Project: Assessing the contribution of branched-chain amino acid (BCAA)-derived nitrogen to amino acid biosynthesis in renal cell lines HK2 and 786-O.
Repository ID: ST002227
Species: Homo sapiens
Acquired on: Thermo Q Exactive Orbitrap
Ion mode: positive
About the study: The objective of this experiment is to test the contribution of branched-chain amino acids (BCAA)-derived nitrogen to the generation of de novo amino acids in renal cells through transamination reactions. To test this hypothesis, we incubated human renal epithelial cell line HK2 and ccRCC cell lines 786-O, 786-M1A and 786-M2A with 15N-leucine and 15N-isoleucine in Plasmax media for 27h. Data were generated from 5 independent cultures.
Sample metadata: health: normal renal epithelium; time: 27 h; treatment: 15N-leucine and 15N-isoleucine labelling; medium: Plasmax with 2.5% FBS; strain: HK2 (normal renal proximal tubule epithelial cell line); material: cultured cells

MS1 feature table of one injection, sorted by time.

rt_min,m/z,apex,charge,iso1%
2.65,198.112,4.2e5,-,-
2.65,304.211,4.2e5,-,-
2.65,259.103,4.1e5,-,-
2.65,147.076,3.5e5,-,-
2.65,181.107,3.4e5,-,-
2.65,140.070,3.4e5,-,-
2.65,191.091,3.3e5,-,-
2.65,139.017,3.0e5,-,-
2.65,248.105,2.8e5,-,-
2.65,214.081,2.8e5,-,-
2.65,240.107,2.8e5,-,-
2.65,210.110,2.5e5,-,-
2.65,245.062,2.4e5,-,-
2.65,286.309,2.4e5,-,-
2.65,102.037,2.2e5,-,-
2.65,126.054,2.0e5,-,-
2.65,281.085,1.8e5,-,-
2.65,186.093,1.7e5,-,-
2.65,86.096,1.7e5,-,-
2.65,496.419,1.6e5,-,-
2.65,223.117,1.6e5,-,-
2.65,302.195,1.5e5,-,-
2.65,440.147,1.5e5,-,-
2.65,144.138,1.5e5,-,-
2.65,225.123,1.5e5,-,-
2.65,160.042,1.2e5,-,-
2.65,199.180,1.1e5,-,-
2.65,250.118,1.0e5,-,-
2.67,284.294,1.1e6,1,20
2.67,203.138,9.6e5,-,-
2.67,168.065,7.7e5,-,-
2.67,172.096,4.2e5,-,-
2.67,150.054,4.1e5,-,-
2.67,250.093,3.5e5,-,-
2.67,269.052,3.1e5,-,-
2.67,110.070,1.6e5,-,-
2.67,97.039,1.3e5,-,-
2.67,227.102,1.2e5,-,-
2.67,152.070,1.2e5,-,-
2.67,298.346,1.2e5,-,-
